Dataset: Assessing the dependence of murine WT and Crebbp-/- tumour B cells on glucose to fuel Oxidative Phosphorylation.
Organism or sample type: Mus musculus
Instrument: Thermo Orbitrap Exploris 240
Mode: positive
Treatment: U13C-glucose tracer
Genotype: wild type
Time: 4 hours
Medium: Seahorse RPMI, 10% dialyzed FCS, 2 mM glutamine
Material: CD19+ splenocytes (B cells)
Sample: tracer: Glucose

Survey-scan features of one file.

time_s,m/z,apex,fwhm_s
129,101.071,2.1e5,4
131,329.005,7.9e4,55
132,122.071,5.7e4,8
133,304.300,5.0e4,19
134,170.081,4.6e4,31
135,405.200,2.6e5,44
135,416.028,5.0e4,27
138,788.544,7.3e4,49
138,213.185,5.9e4,46
138,338.342,4.4e4,39
139,182.085,8.0e4,17
139,406.203,6.5e4,31
140,421.174,4.3e4,39
141,332.149,1.0e5,93
141,197.154,6.2e4,40
141,285.206,4.8e4,36
141,328.202,4.3e4,44
142,223.169,6.2e4,43
143,255.232,6.1e4,56
144,74.060,7.7e5,6
144,119.082,4.8e5,9
144,87.055,7.5e4,11
144,211.169,7.0e4,76
144,127.087,6.4e4,9
144,144.077,6.1e4,9
146,277.199,4.7e4,37
147,101.071,7.5e5,4
147,124.087,7.0e5,7
147,99.055,2.6e5,6
147,86.080,1.6e5,6
147,151.123,1.5e5,22
147,115.087,1.5e5,7
147,86.084,1.5e5,9
147,126.103,1.3e5,6
147,117.066,1.1e5,9
147,142.098,6.5e4,9
147,227.200,6.4e4,51
147,99.092,5.6e4,9
147,139.098,4.7e4,6
148,125.082,1.8e5,6
148,97.076,1.6e5,8
148,128.082,1.3e5,5
148,137.082,8.7e4,6
148,686.201,8.6e4,22
148,215.158,4.9e4,43
148,479.260,4.3e4,14
149,137.107,4.4e5,19
149,300.290,2.4e5,13
149,343.154,1.2e5,106
149,289.139,8.6e4,41
149,408.368,7.9e4,32
149,286.238,7.0e4,53
149,267.196,5.4e4,47
149,285.185,4.3e4,33
150,536.166,5.8e5,19
150,251.103,1.5e5,25
150,86.097,1.5e5,25
150,394.353,1.4e5,29
150,255.196,1.3e5,43
150,104.107,1.1e5,29
150,212.143,1.0e5,29
150,225.185,7.0e4,50
150,282.279,5.1e4,13
150,394.046,4.8e4,36
150,361.212,4.3e4,21
151,100.112,2.6e5,81
151,332.186,2.0e5,32
151,538.162,1.7e5,18
151,269.211,1.3e5,37
151,238.092,9.7e4,13
151,612.182,9.6e4,39
151,181.026,9.2e4,8
151,764.523,5.2e4,14
151,361.176,5.2e4,15
151,243.207,4.3e4,16
152,288.144,2.1e5,19
152,239.149,1.3e5,20
152,215.128,1.0e5,13
152,283.227,8.1e4,41
152,316.069,6.5e4,43
152,264.159,4.7e4,47
152,148.112,4.7e4,18
152,725.558,4.4e4,5
153,228.196,5.1e5,49
153,178.159,4.1e5,23
153,195.123,3.1e5,14
153,165.147,2.5e5,19
153,297.160,2.1e5,26
153,151.087,1.5e5,14
153,438.379,1.4e5,26
153,161.104,1.1e5,6
153,731.607,7.0e4,11
153,388.254,6.1e4,9
153,239.164,5.4e4,28
153,195.149,5.3e4,15
153,256.176,5.2e4,16
153,295.227,4.9e4,42
153,363.192,4.4e4,23
153,537.166,2.5e5,17
153,388.197,2.1e5,10
153,170.096,1.4e5,11
153,147.094,1.3e5,6
153,149.060,9.0e4,67
153,380.337,8.2e4,22
153,133.079,7.3e4,11
153,251.185,7.3e4,23
153,258.206,6.8e4,21
153,267.175,6.3e4,40
153,432.281,6.1e4,7
153,405.223,4.3e4,16
154,123.092,6.7e5,10
154,110.071,6.4e5,9
154,193.134,3.5e5,14
154,684.203,2.1e5,32
154,144.982,1.6e5,12
154,165.102,1.6e5,20
154,611.185,1.6e5,68
154,241.180,1.3e5,35
154,181.134,1.0e5,15
154,178.109,9.6e4,6
154,297.243,8.8e4,141
154,198.128,8.0e4,27
154,406.222,7.5e4,31
154,512.416,6.3e4,18
154,680.481,6.3e4,11
154,492.187,5.8e4,29
154,496.421,5.8e4,20
154,102.091,5.7e4,47
154,179.064,5.3e4,18
154,148.088,5.2e4,7
154,78.175,4.9e4,9
155,813.685,9.1e5,15
155,249.206,5.5e5,24
155,811.669,4.8e5,14
155,365.207,4.5e5,71
155,174.128,2.3e5,16
155,221.170,1.7e5,8
155,254.150,1.6e5,7
155,146.084,1.5e5,12
155,111.055,1.4e5,11
155,232.112,1.3e5,28
155,350.327,1.2e5,35
155,227.164,1.2e5,26
155,226.159,1.1e5,24
155,315.123,1.0e5,45
155,266.233,9.3e4,28
155,243.149,8.8e4,29
155,82.053,8.6e4,64
155,424.363,8.3e4,28
155,225.148,7.8e4,29
155,758.222,7.8e4,24
155,300.202,7.3e4,15
155,468.390,6.9e4,23
155,179.162,6.8e4,23
155,437.228,6.4e4,5
155,426.241,5.9e4,17
155,207.149,5.5e4,18
155,243.159,4.9e4,49
156,151.096,1.0e6,4
156,244.191,9.6e5,4
156,735.460,9.3e5,4
156,226.180,8.2e5,4
156,313.176,8.0e5,12
156,546.354,6.1e5,6
156,304.312,4.7e5,4
156,438.298,3.7e5,4
156,371.327,3.5e5,4
156,480.345,3.3e5,5
156,538.387,3.3e5,4
156,168.123,3.2e5,4
156,398.327,3.0e5,5
156,336.181,2.8e5,17
156,240.171,2.8e5,6
156,466.330,2.3e5,5
156,544.340,2.1e5,6
156,110.060,2.1e5,5
156,162.128,1.7e5,4
156,140.082,1.7e5,9
156,131.093,1.4e5,4
156,284.295,1.4e5,6
156,602.349,1.3e5,6
156,172.133,1.3e5,29
156,109.076,1.3e5,8
156,312.326,1.2e5,33
156,331.202,1.2e5,30
156,370.186,1.2e5,14
156,360.181,1.1e5,29
156,428.373,1.0e5,7
156,421.234,9.7e4,18
156,294.134,8.9e4,8
156,195.138,8.7e4,37
156,452.395,8.3e4,27
156,364.342,7.9e4,26
156,526.432,7.0e4,34
156,570.458,6.9e4,23
156,283.165,6.8e4,22
156,272.222,6.5e4,25
156,144.102,5.1e4,25
157,707.428,8.3e5,5
157,344.280,7.0e5,3
157,454.293,6.7e5,4
157,416.337,6.7e5,3
157,518.322,6.4e5,4
157,214.253,6.3e5,3
157,260.128,5.5e5,3
157,244.133,5.1e5,4
157,232.118,4.8e5,5
157,183.102,3.9e5,4
157,202.107,3.8e5,4
157,510.392,3.7e5,4
157,468.309,3.3e5,5
157,392.192,3.1e5,4
157,237.123,3.1e5,3
157,508.377,3.1e5,5
157,83.060,3.0e5,7
157,226.107,3.0e5,4
157,212.164,3.0e5,4
157,244.118,2.8e5,5
157,225.123,2.8e5,6
157,256.166,2.7e5,6
157,251.139,2.6e5,4
157,198.112,2.6e5,5
157,201.112,2.6e5,4
157,198.149,2.5e5,3
157,574.318,2.4e5,5
157,230.175,2.0e5,4
157,126.091,1.9e5,4
157,180.102,1.8e5,6
157,217.107,1.8e5,3
157,399.213,1.8e5,4
157,209.128,1.8e5,4
157,300.144,1.7e5,4
157,272.186,1.7e5,5
157,227.139,1.7e5,5
157,265.118,1.6e5,18
157,240.123,1.6e5,6
157,112.076,1.6e5,6
157,199.133,1.5e5,20
157,246.134,1.3e5,8
157,216.123,1.3e5,6
157,272.113,1.3e5,6
157,330.264,1.3e5,7
157,124.076,1.2e5,4
157,199.097,1.2e5,4
157,202.144,1.2e5,11
157,216.159,1.2e5,7
157,331.187,1.1e5,3
157,213.149,1.1e5,33
157,196.097,1.1e5,5
157,167.118,1.1e5,7
157,295.165,1.1e5,6
157,125.071,1.1e5,7
157,227.128,1.0e5,13
157,197.117,9.9e4,13
157,211.133,9.7e4,10
157,226.994,9.4e4,9
157,230.139,9.4e4,9
157,89.060,9.3e4,6
157,221.129,9.0e4,5
157,308.197,8.9e4,29
157,194.081,8.8e4,8
157,211.144,8.3e4,13
157,257.165,8.3e4,25
157,208.133,8.3e4,6
157,195.113,7.9e4,9
157,181.122,7.9e4,31
157,251.092,7.8e4,41
157,420.332,7.8e4,24
157,184.097,7.6e4,8
157,354.191,7.4e4,15
157,374.181,7.2e4,10
157,285.181,7.0e4,15
157,237.185,6.9e4,53
158,298.347,9.3e5,5
158,340.357,9.1e5,5
158,304.212,8.6e5,4
158,188.092,7.6e5,3
158,360.363,7.4e5,6
158,257.150,6.3e5,229
158,119.090,5.6e5,5
158,121.040,5.4e5,3
158,113.071,3.9e5,5
158,316.285,3.7e5,3
158,261.121,3.2e5,6
158,184.091,3.0e5,3
158,203.139,3.0e5,3
158,172.097,1.6e5,5
158,169.097,1.5e5,7
158,167.086,1.5e5,3
158,258.170,1.5e5,5
158,210.113,1.4e5,8
158,286.201,1.4e5,15
158,342.203,1.4e5,8
158,168.102,1.4e5,6
158,130.086,1.3e5,10
158,299.160,1.2e5,8
158,140.071,1.2e5,3
158,142.086,1.1e5,10
158,158.081,1.0e5,7
158,318.155,9.6e4,7
158,362.336,8.3e4,6
158,314.269,7.5e4,46
158,179.107,6.7e4,12
158,182.081,6.3e4,7
158,300.253,6.3e4,33
158,366.191,5.3e4,14
159,315.301,3.2e5,8
159,505.222,1.4e5,6
159,229.061,1.2e5,6
159,400.379,8.4e4,5
159,80.037,6.8e4,51
160,246.170,7.2e5,6
160,342.373,2.7e5,9
160,290.123,1.5e5,249
160,440.149,9.2e4,5
160,220.133,7.2e4,15
160,392.288,5.2e4,41
161,96.064,8.4e4,30
161,198.124,7.7e4,10
161,174.113,7.0e4,6
161,213.185,6.3e4,195
161,270.316,5.8e4,16
161,79.029,5.1e4,68
162,147.092,9.4e5,7
162,261.160,8.1e4,24
162,194.102,5.5e4,9
162,251.054,4.7e4,22
163,280.121,3.0e5,9
163,478.171,4.3e4,48
164,194.085,7.9e5,9
164,213.101,1.1e5,20
164,150.112,9.7e4,7
164,430.389,9.4e4,10
164,346.311,5.6e4,15
164,281.150,5.0e4,4
165,372.347,7.4e4,19
165,212.107,5.7e4,5
165,212.089,3.4e5,21
165,657.256,8.2e4,26
165,118.123,4.8e4,6
165,291.069,4.4e4,24
165,146.980,4.4e4,22
166,212.089,2.8e5,17
166,550.709,1.1e5,24
166,166.975,6.2e4,60
166,72.081,4.6e4,22
167,194.118,8.5e5,75
167,304.310,7.7e4,14
167,284.331,7.2e4,14
168,250.051,4.4e5,72
168,215.094,1.4e5,39
168,447.161,1.0e5,28
168,758.222,5.9e4,16
168,304.288,5.9e4,6
168,179.064,5.2e4,229
169,656.253,3.0e5,27
169,316.162,1.2e5,64
169,91.054,8.3e4,20
169,461.139,7.1e4,24
169,216.066,6.6e4,60
169,164.092,5.9e4,8
170,256.059,7.9e4,28
170,136.087,4.8e4,33
171,98.071,8.4e5,4
171,101.071,3.6e5,4
171,128.082,1.6e5,15
171,339.170,1.4e5,3
171,87.055,1.2e5,5
171,212.033,7.9e4,33
171,426.182,4.8e4,13
171,271.227,4.7e4,69
172,147.092,9.5e5,10
172,446.169,1.8e5,51
172,402.358,1.2e5,18
172,467.147,6.0e4,28
172,305.299,4.9e4,20
172,212.138,4.8e4,19
173,194.085,7.9e5,11
173,152.047,6.4e4,36
173,634.271,5.3e4,33
174,339.621,2.6e5,28
174,283.263,4.7e4,198
175,318.279,6.9e4,23
175,323.175,6.7e4,25
175,380.337,5.5e4,43
176,85.076,5.0e5,5
176,103.087,4.0e5,4
176,98.071,3.5e5,4
176,536.141,5.6e4,17
176,453.188,4.4e4,10
177,180.065,1.9e5,10
177,445.667,8.4e4,22
177,372.319,4.6e4,78
178,242.100,1.3e5,11
178,227.128,4.4e4,9
179,551.211,6.4e4,22
180,212.089,2.8e5,21
180,230.118,5.3e4,37
180,212.101,2.8e5,25
180,150.112,1.3e5,12
